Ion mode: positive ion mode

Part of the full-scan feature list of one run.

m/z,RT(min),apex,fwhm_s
113.964,4.03,5.2e1,12
130.968,4.03,4.7e1,14
130.009,4.04,1.2e1,13
171.155,4.05,7.1e0,7
139.025,4.06,7.1e0,5
143.962,4.07,9.1e0,3
619.076,4.08,2.1e1,3
445.100,4.08,7.1e0,4
957.131,4.08,2.5e1,4
677.127,4.10,4.5e1,2
732.049,4.10,3.8e1,4
436.011,4.10,3.3e1,3
115.964,4.10,1.0e1,6
111.022,4.11,2.8e1,4
113.966,4.12,4.2e1,10
436.003,4.12,2.8e1,5
465.104,4.12,1.5e1,4
102.091,4.13,1.3e1,11
171.996,4.14,1.0e1,6
151.041,4.14,4.5e1,3
158.003,4.14,2.5e1,6
169.972,4.14,8.1e0,5
141.960,4.16,4.1e1,25
773.187,4.16,1.7e1,3
592.108,4.17,4.9e1,4
1129.309,4.18,5.9e1,3
619.070,4.18,5.9e1,2
1184.223,4.18,2.7e1,2
548.153,4.19,5.2e1,5
111.984,4.19,1.5e1,9
112.016,4.19,1.2e1,9
159.104,4.20,2.3e1,3
102.012,4.20,1.7e1,7
181.052,4.21,4.7e1,3
111.989,4.21,1.0e1,3
177.059,4.22,1.1e1,5
143.954,4.22,7.0e0,5
113.965,4.24,5.5e1,16
655.186,4.24,3.5e1,3
158.006,4.24,2.3e1,4
612.163,4.25,1.2e1,5
186.955,4.26,3.0e1,4
130.008,4.26,1.7e1,5
171.993,4.26,9.1e0,6
593.148,4.29,1.7e1,10
620.124,4.29,1.2e1,3
597.682,4.30,3.5e1,3
529.044,4.30,3.1e1,4
325.044,4.31,1.8e1,5
945.660,4.31,1.5e1,3
536.205,4.31,1.0e1,4
622.138,4.31,8.1e0,4
1249.270,4.31,7.1e0,2
666.209,4.32,1.3e1,3
581.158,4.32,1.0e1,3
128.954,4.36,4.7e1,11
115.964,4.36,1.0e1,11
141.959,4.37,3.8e1,8
302.217,4.37,1.1e1,2
609.280,4.38,1.1e1,3
332.233,4.39,8.1e0,3
197.083,4.40,4.1e1,2
147.043,4.40,1.2e1,4
130.003,4.41,1.0e1,4
841.121,4.42,4.1e1,2
801.174,4.42,3.2e1,3
789.599,4.42,1.7e1,4
449.105,4.42,7.1e0,4
624.168,4.43,4.0e1,3
663.098,4.44,2.2e1,4
102.015,4.47,1.0e1,6
579.172,4.47,3.6e1,5
115.965,4.47,1.4e1,3
141.959,4.49,4.3e1,8
611.161,4.50,2.6e1,4
171.992,4.50,9.5e0,4
186.958,4.52,3.5e1,4
112.014,4.52,1.3e1,7
102.018,4.52,1.1e1,4
514.894,4.52,1.5e1,3
612.167,4.52,8.1e0,4
596.173,4.53,5.6e1,10
593.151,4.53,2.1e1,5
102.092,4.53,1.5e1,3
159.967,4.53,8.1e0,5
581.150,4.53,6.8e0,5
565.141,4.54,1.9e1,4
715.118,4.55,3.5e1,3
139.022,4.58,8.7e0,5
147.044,4.58,1.3e1,2
169.979,4.58,1.2e1,9
757.187,4.59,4.5e1,2
609.184,4.59,2.2e1,5
115.963,4.59,1.0e1,4
143.115,4.60,1.0e1,4
461.764,4.61,2.0e1,3
342.223,4.61,1.9e1,4
302.210,4.61,1.7e1,4
114.969,4.61,1.4e1,5
578.152,4.61,7.1e0,4
373.228,4.62,7.1e0,4
581.152,4.63,3.9e1,3
565.156,4.63,1.2e1,6
159.966,4.64,1.3e1,4
594.152,4.64,1.1e1,4
156.970,4.64,8.7e0,3
117.933,4.65,9.2e0,12
669.153,4.66,4.8e1,3
141.961,4.66,4.3e1,11
102.018,4.66,1.7e1,3
577.152,4.67,3.0e1,10
186.957,4.67,3.0e1,4
359.151,4.67,1.8e1,3
543.190,4.67,1.7e1,4
789.215,4.68,2.0e1,3
110.019,4.69,1.4e1,11
128.950,4.70,2.9e1,4
130.969,4.71,5.2e1,11
331.159,4.71,2.7e1,4
186.960,4.72,3.7e1,4
126.962,4.73,8.1e0,6
111.985,4.74,1.5e1,3
831.227,4.75,1.5e1,3
736.411,4.75,1.1e1,3
655.190,4.76,4.3e1,3
100.507,4.76,1.2e1,2
577.156,4.78,3.6e1,4
186.961,4.78,2.8e1,7
114.971,4.78,1.2e1,5
115.967,4.80,1.5e1,5
102.092,4.81,1.0e1,7
130.009,4.82,1.4e1,7
130.966,4.84,4.7e1,6
110.016,4.84,1.3e1,6
823.198,4.85,4.7e1,3
1625.346,4.85,3.1e1,3
624.286,4.86,2.1e1,5
147.045,4.87,3.7e1,4
112.016,4.87,1.7e1,3
809.616,4.87,1.3e1,5
745.195,4.88,2.6e1,5
195.065,4.88,2.4e1,5
809.176,4.88,2.2e1,4
1597.311,4.88,1.8e1,3
757.179,4.88,7.1e0,4
648.070,4.89,3.6e1,3
798.150,4.89,3.4e1,4
1541.398,4.89,2.6e1,2
798.656,4.89,1.5e1,3
1512.419,4.89,1.5e1,2
1594.326,4.90,4.7e1,4
413.070,4.90,3.9e1,4
154.994,4.90,1.2e1,4
650.095,4.90,1.1e1,3
786.199,4.90,1.4e1,4
143.042,4.91,8.1e0,3
385.126,4.92,4.9e1,3
509.122,4.92,4.8e1,2
100.512,4.92,9.1e0,4
595.170,4.94,4.0e1,6
158.000,4.94,2.7e1,4
463.123,4.94,2.2e1,5
102.017,4.95,1.4e1,5
171.995,4.95,8.1e0,5
207.068,4.96,1.9e1,3
100.509,4.96,1.1e1,7
182.188,4.98,5.8e1,4
117.936,4.98,9.1e0,4
355.118,4.99,2.1e1,5
130.967,5.00,5.7e1,16
495.134,5.00,1.5e1,3
111.020,5.01,4.4e1,45
624.287,5.01,1.6e1,3
671.181,5.01,4.3e1,4
569.316,5.04,5.0e1,3
437.147,5.04,1.1e1,2
159.961,5.05,1.0e1,4
701.156,5.06,2.4e1,4
331.089,5.07,2.0e1,3
145.930,5.07,1.3e1,13
171.996,5.07,1.2e1,10
656.198,5.07,1.5e1,2
609.182,5.08,3.8e1,3
589.190,5.08,1.7e1,2
141.960,5.09,4.5e1,17
169.975,5.09,1.4e1,7
156.981,5.10,9.7e0,4
112.016,5.11,2.1e1,11
102.095,5.11,9.1e0,4
103.041,5.12,7.4e0,3
130.006,5.12,1.9e1,6
145.049,5.12,1.2e1,2
657.150,5.12,8.1e0,3
114.971,5.13,1.0e1,10
143.955,5.13,8.1e0,6
130.965,5.14,5.4e1,3
595.161,5.14,4.8e1,13
130.970,5.15,4.6e1,5
141.957,5.15,3.4e1,6
569.183,5.15,1.9e1,4
